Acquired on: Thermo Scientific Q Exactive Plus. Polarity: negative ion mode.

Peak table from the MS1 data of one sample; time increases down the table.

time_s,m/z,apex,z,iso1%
798,549.2898,3.4e5,1,34
798,520.2662,2.5e5,1,25
798,510.2900,2.0e5,1,28
798,559.2770,1.1e5,-,-
798,385.2712,1.1e5,-,-
798,725.1583,8.6e5,1,23
798,764.1916,3.9e5,1,29
798,742.1486,2.2e5,1,26
798,759.5340,1.5e5,1,43
798,533.1453,1.4e5,-,-
800,533.1210,9.7e5,1,19
800,339.2157,6.1e5,1,17
800,809.2174,2.5e5,1,27
800,572.1318,1.9e5,1,21
800,407.2032,1.4e5,-,-
800,848.2541,1.3e5,1,31
800,371.1532,1.1e5,-,-
800,636.1444,1.1e6,1,23
800,614.1236,6.6e5,1,20
800,587.1048,1.3e5,-,-
800,447.1618,1.2e5,-,-
800,446.2916,1.0e5,-,-
801,267.1971,2.9e5,1,16
801,465.3228,2.6e5,1,34
801,789.1941,3.3e5,1,30
801,828.2067,1.7e5,1,30
801,363.2160,1.3e5,-,-
801,845.2438,1.1e5,-,-
801,806.1848,9.7e4,1,22
802,496.2689,6.5e5,1,23
802,378.2327,2.7e5,1,21
802,873.2572,1.2e5,1,31
802,313.2391,1.1e5,-,-
802,326.9037,1.3e5,-,-
803,678.1362,7.3e5,1,23
803,651.1174,1.4e5,1,23
803,571.1403,1.2e5,-,-
803,588.1305,1.0e5,-,-
803,892.2470,9.5e4,-,-
804,581.0145,1.9e5,-,-
804,853.2334,1.7e5,1,27
804,583.0114,1.3e5,-,-
804,729.1333,1.0e5,-,-
804,411.3598,2.3e5,1,26
804,364.2171,1.5e5,1,18
804,173.9264,1.3e5,-,-
804,221.1551,3.0e5,1,16
804,439.2471,2.3e5,1,23
804,497.2855,2.1e5,1,29
804,536.2962,1.2e5,-,-
804,329.2161,1.2e5,1,19
804,285.2076,1.1e5,-,-
806,742.1485,3.8e5,1,24
806,341.2701,1.6e5,-,-
806,652.1430,1.3e5,-,-
806,635.1524,6.7e5,-,-
806,674.1633,3.1e5,1,23
806,345.2439,1.3e5,1,21
806,937.2733,8.8e4,1,28
807,621.1253,5.7e5,1,34
807,1197.2763,4.0e5,1,67
807,485.1161,2.0e5,1,30
807,259.1918,1.7e5,-,-
807,645.0265,1.2e5,-,-
807,389.1974,9.7e4,-,-
807,394.8910,9.2e4,-,-
807,647.0235,8.8e4,-,-
808,124.0017,1.1e6,1,3
808,191.0078,5.2e5,-,-
808,745.1811,1.6e5,-,-
808,343.2857,1.3e5,-,-
808,793.1686,1.2e5,1,29
808,80.0119,1.1e5,-,-
808,715.1297,9.4e4,-,-
808,784.2146,9.2e4,1,31
808,478.2944,8.9e4,1,30
808,275.1692,8.9e4,-,-
809,699.1649,6.0e5,-,-
809,303.2180,5.9e5,1,14
809,499.3105,4.7e5,1,30
809,738.1760,3.6e5,1,28
809,625.3444,1.8e5,-,-
809,269.2126,1.4e5,-,-
809,469.2577,9.6e4,1,22
809,789.1937,1.1e6,1,29
809,247.1707,7.4e5,1,16
809,828.2059,4.8e5,1,31
809,243.1968,4.8e5,1,16
809,806.1845,2.6e5,1,24
809,716.1557,1.6e5,-,-
809,481.3174,1.6e5,-,-
809,405.2651,9.9e4,-,-
809,567.3749,9.1e4,-,-
810,347.2443,9.5e5,1,18
810,391.2707,6.8e5,1,20
810,436.2838,4.9e5,-,-
810,435.2969,4.6e5,1,21
810,479.3230,3.1e5,-,-
810,523.3490,1.5e5,-,-
810,809.2171,1.1e5,-,-
810,462.1812,1.0e5,1,31
810,566.3472,9.4e4,-,-
811,763.1999,4.2e5,-,-
811,802.2119,3.5e5,1,30
811,780.1915,1.9e5,-,-
812,853.2331,6.0e5,1,27
812,892.2464,2.6e5,1,31
812,870.2242,1.8e5,1,27
812,495.2793,9.4e4,1,29
813,537.3287,4.0e5,1,27
813,597.1336,3.9e5,1,22
813,576.3398,9.8e4,-,-
813,636.1442,9.7e4,-,-
813,917.2497,3.4e5,1,33
813,144.9236,3.1e5,-,-
813,866.2517,2.8e5,-,-
813,827.2145,2.7e5,-,-
813,373.0457,2.4e5,1,27
813,307.1228,2.1e5,-,-
813,956.2445,1.5e5,1,39
813,276.1973,1.4e5,-,-
813,934.2405,1.1e5,-,-
814,625.3448,2.8e5,1,37
814,343.2859,1.4e5,-,-
814,526.3524,1.1e5,1,26
815,661.1461,1.0e6,1,24
815,481.3000,5.3e5,1,30
815,700.1570,3.9e5,1,27
815,433.2189,3.3e5,1,23
815,981.2471,2.6e5,1,30
815,930.2679,2.1e5,-,-
815,397.1688,2.0e5,-,-
815,891.2550,1.9e5,-,-
815,343.2495,1.8e5,-,-
815,678.1363,1.8e5,-,-
815,404.2424,1.8e5,-,-
815,472.2299,1.7e5,1,22
815,382.2604,1.6e5,-,-
815,908.2471,1.3e5,-,-
815,333.2206,1.3e5,-,-
815,1020.2600,1.1e5,-,-
816,84.0091,7.8e5,-,-
816,413.2663,2.0e5,-,-
816,645.0269,1.9e5,1,18
816,396.2372,1.7e5,1,19
816,817.5778,1.2e5,1,50
816,435.2482,8.9e4,-,-
816,538.1794,5.4e5,1,35
816,435.1521,1.8e5,1,26
816,293.2127,1.2e5,1,19
817,764.1918,5.1e5,1,29
817,366.2655,2.6e5,1,22
817,742.1489,2.5e5,1,28
817,523.3649,1.6e5,1,36
817,1045.2624,1.1e5,1,38
817,955.2534,9.8e4,-,-
817,994.2656,9.3e4,-,-
817,284.2237,1.7e5,1,21
817,508.3567,1.2e5,1,32
817,353.2316,9.9e4,-,-
818,709.0397,1.3e5,-,-
819,789.1940,9.5e5,1,28
819,828.2062,4.7e5,1,31
819,505.3027,3.4e5,1,26
819,806.1847,2.5e5,1,25
819,234.1504,2.0e5,-,-
819,466.2945,1.4e5,1,19
819,351.2546,1.3e5,-,-
819,500.3141,1.2e5,-,-
820,892.2467,2.7e5,1,28
820,870.2245,1.6e5,1,32
821,853.2334,4.8e5,1,33
821,571.2898,2.4e5,1,27
821,469.2274,1.9e5,1,26
821,271.2285,1.2e5,1,17
822,917.2499,3.3e5,1,34
822,956.2447,1.9e5,1,31
822,934.2410,1.4e5,1,28
823,981.2476,1.9e5,1,35
823,553.3184,1.7e5,1,42
823,495.2796,1.6e5,1,31
823,475.3285,1.2e5,1,25
823,1020.2600,9.7e4,1,35
823,645.3268,2.2e5,1,30
823,347.2598,1.4e5,1,28
825,165.0412,1.5e5,-,-
825,220.9660,9.0e4,-,-
825,257.2129,1.7e5,1,15
825,269.2129,1.2e5,1,18
826,248.9610,2.4e5,-,-
826,1045.2626,1.5e5,1,36
826,129.9760,1.3e5,-,-
826,1109.2567,9.7e4,1,34
826,891.2554,9.3e4,-,-
826,151.9967,3.0e5,-,-
826,152.9784,2.4e5,-,-
826,287.9720,2.4e5,-,-
826,180.9736,2.3e5,-,-
826,212.9376,2.1e5,-,-
826,219.9844,1.9e5,-,-
826,173.9788,1.8e5,-,-
826,326.9828,1.4e5,-,-
826,251.9485,1.3e5,-,-
826,355.9592,1.2e5,-,-
826,316.9481,1.2e5,-,-
827,295.2284,2.9e5,1,21
827,432.2795,1.1e5,1,20
828,479.3022,2.0e5,1,34
829,311.2023,9.3e5,1,21
829,257.2128,4.2e5,1,17
829,317.2339,4.0e5,1,18
830,361.2603,8.5e5,1,21
830,537.3291,2.9e5,1,30
830,331.2318,1.2e5,-,-
830,576.3400,1.2e5,1,30
830,653.3764,1.2e5,1,25
830,581.3916,1.1e5,-,-
831,449.3127,4.8e5,1,26
831,493.3390,3.2e5,1,29
831,537.3642,1.7e5,-,-
832,301.1665,6.6e5,1,13
832,405.2864,6.2e5,1,21
832,656.2517,4.5e5,1,51
832,337.1435,3.9e5,1,16
832,431.3173,1.4e5,1,24
832,427.2820,1.4e5,1,23
832,249.1501,1.3e5,-,-
832,410.2530,1.2e5,1,22
832,84.0079,1.1e5,-,-
832,853.2337,9.4e4,-,-
832,789.1945,9.2e4,1,31
832,401.0915,9.0e4,-,-
832,917.2496,1.0e5,-,-
833,475.3437,7.5e5,1,31
834,144.9237,5.5e5,-,-
834,462.1814,2.0e5,1,30
834,258.9953,1.2e5,-,-
834,507.2738,9.7e4,1,30
834,124.0018,7.7e5,-,-
835,353.2129,1.1e6,1,25
835,356.1874,2.6e5,-,-
835,397.2602,2.1e5,1,24
835,387.2316,1.8e5,-,-
835,569.3339,1.4e5,-,-
835,416.2821,9.3e4,-,-
836,399.1850,1.1e6,1,27
836,342.2656,7.5e5,-,-
836,384.2763,7.1e5,1,21
836,362.2557,3.6e5,-,-
836,384.2373,3.1e5,-,-
836,689.4961,3.0e5,1,41
836,365.2704,2.6e5,1,12
836,357.2188,2.0e5,1,30
836,300.2453,1.9e5,-,-
836,469.3327,1.9e5,-,-
836,412.3440,1.9e5,-,-
836,299.8096,1.6e5,-,-
836,943.7949,1.4e5,-,-
836,440.1881,1.4e5,1,18
836,653.3767,1.3e5,1,47
836,478.2948,1.2e5,-,-
837,406.2583,4.6e5,1,31
837,421.2969,4.3e5,1,27
837,505.2251,4.2e5,1,30
837,525.3079,2.4e5,-,-
837,413.0951,1.7e5,1,23
837,453.2630,1.6e5,1,22
837,727.4137,1.1e5,-,-
837,382.1822,1.0e5,-,-
838,435.2347,3.6e5,1,24
838,474.2458,2.0e5,1,26
838,433.2966,2.8e5,1,24
838,481.2816,2.6e5,1,34
839,389.2705,8.6e5,1,26
839,474.2869,8.9e4,1,44
839,479.3020,1.6e5,-,-
839,269.2128,1.3e5,1,16
840,392.2814,1.3e5,-,-
840,146.9389,1.4e5,-,-
841,437.2552,3.6e5,1,27
841,190.9289,2.8e5,-,-
842,407.2922,9.1e5,1,24
842,358.2527,4.5e5,1,21
842,480.3104,2.1e5,1,25
842,385.2714,1.9e5,1,27
842,309.1748,8.3e5,1,14
842,537.3234,1.2e5,1,41
842,185.9500,1.1e5,-,-
843,479.3387,4.2e5,1,31
843,433.3327,1.2e5,1,29
843,392.2483,1.1e5,-,-
844,144.9237,6.5e5,-,-
844,451.3284,4.7e5,1,26
844,490.3395,1.4e5,1,32
845,84.0092,1.0e6,-,-
845,365.2316,2.2e5,1,19
845,343.2495,1.6e5,1,22
845,393.2290,3.8e5,1,24
847,271.2285,5.0e5,1,15
847,248.9611,2.0e5,-,-
847,173.9788,1.8e5,-,-
848,151.9968,2.9e5,-,-
848,180.9736,2.0e5,-,-
848,152.9784,2.0e5,-,-
848,287.9720,1.9e5,-,-
848,219.9844,1.5e5,-,-
848,212.9377,1.3e5,-,-
848,355.9591,9.6e4,1,9
849,349.2028,5.7e5,1,24
849,568.3631,2.1e5,1,31
850,220.1474,8.6e5,1,14
850,375.2760,2.5e5,1,18
850,571.4491,1.4e5,1,42
851,339.2160,4.6e5,1,17
851,419.3023,2.2e5,1,25
851,378.2270,2.0e5,1,24
851,507.3543,1.0e5,-,-
851,356.2451,9.8e4,-,-
852,653.3764,5.8e5,1,36
852,692.3874,1.9e5,1,34
852,507.3703,1.8e5,1,34
852,463.3286,1.7e5,1,28
852,461.3645,9.1e4,1,33
852,373.1639,7.3e5,1,20
852,469.3907,3.9e5,1,31
852,412.1748,2.9e5,1,23
852,351.1820,1.4e5,-,-
852,441.1515,1.1e5,-,-
854,477.3441,5.8e5,1,29
854,516.3551,2.3e5,1,30
855,424.2866,1.8e5,1,28
855,403.2861,5.1e5,1,31
855,621.4019,1.5e5,1,39
855,523.3651,1.3e5,1,31
855,587.2887,1.1e5,-,-
857,521.3342,2.9e5,1,25
857,313.2756,2.5e5,1,20
857,483.2739,2.5e5,1,24
857,464.3155,2.2e5,1,28
857,560.3452,2.0e5,1,30
857,356.1875,1.8e5,1,24
858,101.9810,3.7e5,-,-
858,390.3023,2.0e5,1,22
858,653.3764,1.7e5,1,32
858,312.2552,1.2e5,1,21
858,124.0018,8.9e5,-,-
858,191.0079,5.0e5,1,7
858,524.3004,2.1e5,1,27
858,326.9830,1.4e5,-,-
858,251.9486,1.3e5,-,-
859,84.9909,8.5e5,1,1
859,298.0064,1.8e5,-,-
859,258.9954,1.2e5,1,12
859,495.2971,9.5e4,1,30
860,606.2424,1.6e5,1,38
861,389.2473,3.0e5,1,24
861,519.2412,1.5e5,1,26
861,231.9322,1.1e6,-,-
861,377.1434,7.4e5,1,27
861,277.2179,5.0e5,1,19
861,582.5115,3.4e5,1,34
861,101.9339,3.1e5,1,5
861,377.2737,2.9e5,1,24
861,187.9423,2.1e5,-,-
861,114.9343,1.8e5,-,-
861,389.3070,1.7e5,1,18
861,132.8682,1.5e5,-,-
861,785.6029,1.3e5,1,56
861,585.2730,1.3e5,1,30
861,316.9484,1.1e5,-,-
861,464.1516,1.1e5,1,34
861,399.2761,1.0e5,-,-
861,118.9271,1.0e5,-,-
861,654.3599,9.7e4,-,-
861,265.1486,9.5e4,-,-
861,293.1764,9.1e4,1,21
861,134.8653,8.8e4,-,-
862,169.0259,5.9e5,-,-
862,344.2814,3.4e5,1,21
862,297.2442,2.6e5,1,22
862,396.1174,2.2e5,1,22
862,638.3656,1.5e5,-,-
862,232.9317,9.8e4,1,18
863,334.2527,3.5e5,-,-
863,611.2861,2.9e5,1,38
863,270.9433,2.2e5,1,12
863,451.2710,1.4e5,-,-
863,336.2497,1.1e5,-,-
864,101.9811,3.3e5,-,-
864,124.0019,7.5e5,-,-
864,351.2037,6.8e5,1,18
864,305.1981,1.1e5,-,-
864,390.2147,8.8e4,1,24
865,547.3503,2.8e5,1,33
865,586.3611,1.7e5,1,34
865,173.9789,1.4e5,1,5
865,401.2344,1.0e5,1,30
866,191.0080,3.9e5,-,-
866,298.0065,1.7e5,1,11
866,356.2453,1.4e5,1,20
